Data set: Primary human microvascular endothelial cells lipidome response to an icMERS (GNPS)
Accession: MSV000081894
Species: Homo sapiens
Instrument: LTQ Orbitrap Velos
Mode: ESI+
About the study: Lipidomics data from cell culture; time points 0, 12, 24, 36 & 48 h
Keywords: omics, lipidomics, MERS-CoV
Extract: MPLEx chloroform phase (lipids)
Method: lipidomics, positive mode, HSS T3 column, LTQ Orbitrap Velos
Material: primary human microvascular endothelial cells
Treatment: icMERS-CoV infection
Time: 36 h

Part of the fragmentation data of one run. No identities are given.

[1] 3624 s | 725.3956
<pre>
311.172,17
351.283,21
362.339,22
364.277,53
365.359,34
627.594,28
664.746,17
667.672,23
668.681,24
669.550,57
681.286,15
706.736,38
707.679,100
708.460,46
</pre>

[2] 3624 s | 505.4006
<pre>
123.133,8
137.124,8
151.072,8
281.278,6
309.370,7
351.138,7
365.402,7
393.395,7
407.430,6
449.463,6
469.527,9
486.528,11
487.512,100
488.491,10
</pre>

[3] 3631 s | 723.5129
<pre>
339.992,12
349.305,6
370.997,22
372.006,11
372.999,24
538.084,4
580.177,7
608.365,5
622.211,6
663.682,4
664.477,20
667.571,14
704.768,7
706.191,100
</pre>

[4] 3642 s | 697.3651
<pre>
305.368,22
323.332,100
340.044,23
641.808,2
679.132,7
680.397,83
</pre>

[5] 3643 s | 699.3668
<pre>
305.296,13
307.307,9
323.307,79
324.389,40
340.023,12
342.084,14
425.336,9
426.372,8
475.481,19
524.614,7
568.704,13
680.771,22
681.811,100
682.464,91
</pre>

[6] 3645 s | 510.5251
<pre>
244.272,3
255.277,2
325.325,2
339.246,4
381.431,2
397.428,7
436.512,2
452.434,30
453.543,12
454.290,16
455.280,4
475.492,8
492.501,36
493.481,100
</pre>

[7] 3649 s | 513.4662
<pre>
145.129,5
158.086,2
159.100,3
173.142,24
187.159,5
201.154,100
202.219,6
217.200,2
219.208,8
243.224,13
261.273,2
457.339,7
495.531,16
496.539,9
</pre>

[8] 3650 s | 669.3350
<pre>
277.320,9
283.246,40
295.251,71
311.315,49
312.324,9
339.892,21
429.181,10
529.340,8
611.623,9
612.507,32
613.472,60
650.751,41
651.737,100
652.440,61
</pre>

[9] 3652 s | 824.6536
<pre>
184.089,100
185.077,10
455.517,3
683.691,3
684.714,38
766.671,8
807.731,9
808.560,6
</pre>

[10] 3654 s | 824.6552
<pre>
184.019,100
454.535,5
641.606,2
683.622,57
765.603,11
806.980,5
807.582,5
</pre>

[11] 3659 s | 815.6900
<pre>
184.019,100
185.026,28
186.061,9
630.574,4
797.708,31
</pre>

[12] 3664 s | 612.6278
<pre>
296.366,17
324.385,16
357.103,11
440.473,9
454.524,9
482.568,12
496.580,12
510.580,13
524.611,12
538.613,15
552.618,15
566.637,14
594.697,100
595.479,9
</pre>

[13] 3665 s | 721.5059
<pre>
184.173,100
185.141,13
556.748,20
580.758,51
660.267,13
661.015,12
662.225,12
663.601,68
665.497,22
674.541,12
676.833,20
702.914,15
703.687,76
704.856,76
</pre>

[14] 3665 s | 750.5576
<pre>
125.000,2
184.074,100
185.077,25
186.078,10
626.585,2
</pre>

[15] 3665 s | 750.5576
<pre>
184.094,100
185.151,24
186.056,8
364.356,5
390.377,10
609.644,2
626.718,17
649.173,2
663.566,9
732.723,9
733.896,3
</pre>

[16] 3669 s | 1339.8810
<pre>
632.803,15
774.695,35
846.784,15
971.717,23
974.835,18
1095.971,16
1118.842,46
1137.066,26
1177.424,24
1211.977,20
1304.075,14
1313.099,23
1321.948,100
1322.925,17
</pre>

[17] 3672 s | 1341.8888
<pre>
634.678,35
758.711,45
769.876,48
774.860,69
776.482,44
793.630,30
811.797,33
874.749,89
973.770,34
1111.106,31
1119.932,31
1179.848,61
1323.987,100
1325.384,68
</pre>

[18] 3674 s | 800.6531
<pre>
184.049,100
185.096,2
657.566,5
658.617,12
659.604,63
781.844,2
782.737,4
</pre>

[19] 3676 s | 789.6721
<pre>
184.066,100
185.033,21
186.025,5
604.654,3
770.827,3
771.703,17
789.682,6
</pre>

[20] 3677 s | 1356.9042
<pre>
611.070,67
746.638,55
761.754,61
788.910,53
790.952,100
813.865,54
942.068,81
1008.050,76
1013.277,55
1023.349,73
1073.782,53
1102.953,79
1186.528,90
1339.104,57
</pre>

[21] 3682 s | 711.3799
<pre>
319.325,28
337.344,100
339.987,29
370.409,2
565.735,2
655.625,9
692.676,6
694.184,70
</pre>

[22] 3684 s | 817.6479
<pre>
184.045,100
185.059,20
186.075,9
631.774,4
632.639,23
799.822,10
</pre>

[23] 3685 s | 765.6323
<pre>
198.189,9
311.319,8
316.185,9
368.354,100
394.353,11
406.380,3
450.458,11
481.343,77
568.462,32
580.577,9
690.581,70
709.554,4
733.657,3
747.794,6
</pre>

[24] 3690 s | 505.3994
<pre>
109.102,6
123.147,10
125.145,8
137.177,7
151.104,11
179.199,5
193.066,10
235.241,6
263.239,5
447.436,8
469.421,9
486.561,13
487.488,100
488.555,7
</pre>

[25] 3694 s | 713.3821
<pre>
319.322,17
337.359,51
342.048,17
439.380,23
440.402,19
467.495,17
468.505,23
655.791,13
656.898,11
676.792,18
677.893,18
694.752,37
695.904,100
696.644,59
</pre>

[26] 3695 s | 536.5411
<pre>
268.231,6
270.264,11
281.023,8
282.239,4
284.292,9
478.576,8
500.502,9
501.516,5
503.099,12
504.273,7
508.612,11
518.557,100
519.385,71
520.237,7
</pre>

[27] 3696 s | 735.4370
<pre>
184.065,6
322.014,28
361.399,42
378.181,3
379.388,100
380.009,3
716.050,2
716.966,4
717.822,15
718.474,39
</pre>

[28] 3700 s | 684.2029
<pre>
149.045,31
221.085,48
225.043,32
239.095,16
266.999,9
281.051,19
285.010,20
299.062,15
341.018,100
355.070,73
359.029,87
400.985,17
429.089,44
475.003,9
</pre>

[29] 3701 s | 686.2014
<pre>
149.045,51
221.085,62
225.043,41
341.018,90
342.018,46
343.016,100
355.070,65
356.072,31
357.068,66
359.029,79
360.029,41
361.027,77
429.088,24
431.087,58
</pre>

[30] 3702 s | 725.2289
<pre>
351.231,21
361.409,19
364.303,50
365.249,17
451.515,14
453.425,13
627.579,12
666.709,20
668.747,20
669.675,57
690.092,13
706.861,41
707.740,100
708.535,40
</pre>

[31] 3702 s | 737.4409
<pre>
184.068,4
322.001,21
323.091,12
324.014,20
361.405,35
362.366,15
363.381,28
379.360,97
380.409,45
381.336,64
613.654,4
718.401,6
719.065,6
720.230,100
</pre>

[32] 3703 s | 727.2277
<pre>
364.422,13
388.416,15
541.668,15
569.642,10
586.736,19
615.733,14
625.626,55
667.789,14
669.702,19
670.669,15
671.510,19
708.697,59
709.732,100
710.765,26
</pre>

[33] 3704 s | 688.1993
<pre>
149.045,46
221.085,42
223.081,37
342.018,32
343.016,100
344.016,41
345.013,42
357.068,73
360.029,34
361.026,90
362.027,34
363.025,41
431.087,39
433.085,32
</pre>

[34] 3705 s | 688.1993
<pre>
255.249,7
283.248,15
311.337,7
343.056,16
345.107,7
357.127,25
358.113,7
359.104,10
429.163,14
430.154,27
431.133,100
432.145,62
433.121,85
671.705,11
</pre>

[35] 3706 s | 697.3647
<pre>
305.343,19
311.300,8
312.367,2
323.305,92
323.995,3
340.037,30
566.669,4
585.536,2
639.655,3
640.799,5
641.567,23
664.759,2
678.894,21
680.139,100
</pre>

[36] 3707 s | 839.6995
<pre>
184.043,100
468.552,31
469.531,51
470.549,18
654.633,8
656.621,3
779.669,9
780.650,25
821.723,31
822.470,2
</pre>

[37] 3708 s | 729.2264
<pre>
355.079,12
356.120,22
365.237,12
587.699,12
626.784,13
669.643,14
670.510,14
671.683,17
672.647,13
673.561,12
683.744,13
710.652,44
711.697,100
712.648,13
</pre>

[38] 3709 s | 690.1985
<pre>
149.045,43
221.085,32
223.080,50
227.040,33
343.014,73
344.015,77
345.013,100
357.069,58
358.068,35
359.065,68
361.028,80
362.027,50
363.024,78
433.086,45
</pre>

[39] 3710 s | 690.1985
<pre>
283.233,10
345.018,12
357.082,14
358.068,11
359.059,18
431.132,40
432.123,51
433.107,100
434.127,45
435.090,41
633.466,81
634.487,51
671.746,15
672.705,17
</pre>

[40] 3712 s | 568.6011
<pre>
267.320,14
268.313,15
269.289,2
272.338,2
300.370,100
301.367,7
549.653,5
550.648,11
551.612,3
</pre>

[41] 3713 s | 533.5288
<pre>
95.085,58
97.101,32
109.101,100
111.117,31
113.060,84
123.080,28
123.117,91
127.075,27
137.096,34
137.133,69
151.148,61
155.107,38
165.164,28
179.143,29
</pre>

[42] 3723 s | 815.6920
<pre>
184.096,100
185.049,14
186.106,5
630.658,5
797.822,22
</pre>

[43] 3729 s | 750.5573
<pre>
184.044,100
185.002,27
361.341,16
364.297,39
387.221,19
390.238,56
451.372,18
609.667,32
626.737,32
694.626,8
715.560,10
731.673,18
732.751,69
733.675,18
</pre>

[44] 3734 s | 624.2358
<pre>
147.066,10
149.045,38
167.056,5
207.033,17
209.012,4
221.085,100
225.043,60
239.095,34
281.051,29
295.103,36
299.062,23
313.114,4
355.070,9
369.122,12
</pre>

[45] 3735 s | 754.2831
<pre>
340.420,14
364.283,65
370.423,15
384.456,44
391.312,49
392.317,100
613.592,54
629.680,14
655.618,14
697.594,37
698.646,21
735.626,31
736.688,94
737.663,16
</pre>

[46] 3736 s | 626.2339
<pre>
149.045,49
207.032,19
221.085,100
222.085,26
223.081,41
225.043,63
226.043,17
227.039,25
239.095,35
281.051,21
283.048,18
295.103,29
297.101,23
299.061,20
</pre>

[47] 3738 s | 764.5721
<pre>
184.048,32
255.249,17
256.236,12
294.325,7
465.382,9
467.381,65
491.382,100
493.410,10
575.529,52
579.524,44
729.743,12
745.774,7
746.764,20
747.700,18
</pre>

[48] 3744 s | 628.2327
<pre>
221.049,17
223.052,28
295.099,11
296.052,10
297.065,29
298.086,11
341.293,41
342.250,10
371.084,32
372.091,14
373.119,16
535.488,11
609.597,15
611.038,100
</pre>

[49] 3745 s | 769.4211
<pre>
95.085,4
97.101,3
109.101,3
123.117,3
125.000,8
184.073,100
185.077,8
264.268,15
265.272,15
266.276,6
282.278,3
395.389,7
656.481,6
750.693,4
</pre>

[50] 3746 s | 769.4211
<pre>
184.070,2
395.434,57
588.748,2
628.626,5
709.615,2
712.644,2
750.974,7
752.374,100
</pre>

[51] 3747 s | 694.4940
<pre>
309.319,18
323.332,13
356.375,13
617.789,9
631.763,11
634.768,25
636.661,15
638.535,13
658.729,10
659.742,22
662.732,9
675.728,26
676.696,100
677.657,85
</pre>

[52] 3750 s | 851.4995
<pre>
184.042,53
185.084,5
459.499,4
477.532,12
482.547,8
495.513,4
709.731,4
710.645,46
790.953,4
791.692,26
792.659,21
832.815,6
833.917,36
834.526,100
</pre>

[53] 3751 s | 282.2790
<pre>
128.024,4
151.153,9
152.038,4
206.080,7
207.158,12
208.159,8
209.026,4
212.247,5
226.199,7
240.299,4
247.268,65
254.298,6
264.287,28
265.257,100
</pre>

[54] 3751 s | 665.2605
<pre>
352.395,11
401.224,12
402.228,19
440.206,12
441.209,9
457.289,8
458.289,18
496.269,29
497.272,34
552.333,34
553.335,22
607.390,9
608.395,100
609.398,43
</pre>

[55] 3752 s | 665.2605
<pre>
552.425,10
553.485,14
607.524,6
608.519,73
609.487,100
630.748,6
646.742,9
647.706,16
648.626,9
</pre>

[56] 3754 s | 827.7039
<pre>
184.030,100
185.045,3
686.701,17
809.766,22
</pre>

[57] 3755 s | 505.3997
<pre>
109.119,7
123.096,9
125.139,6
151.108,10
165.168,6
191.245,4
378.464,6
379.336,4
446.483,4
449.437,4
469.572,7
486.518,17
487.510,100
488.578,12
</pre>

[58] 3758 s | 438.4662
<pre>
327.259,4
340.408,3
354.368,33
383.122,100
420.450,9
421.354,7
</pre>

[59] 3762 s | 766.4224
<pre>
184.082,66
294.310,65
340.417,25
526.403,21
581.651,21
586.738,24
625.623,68
641.621,32
709.585,25
710.662,32
723.580,39
747.865,44
748.725,100
749.607,59
</pre>

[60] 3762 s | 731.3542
<pre>
143.911,2
184.072,4
211.975,2
369.799,2
396.397,3
399.479,2
481.867,2
508.476,2
571.822,2
657.416,2
731.355,100
</pre>
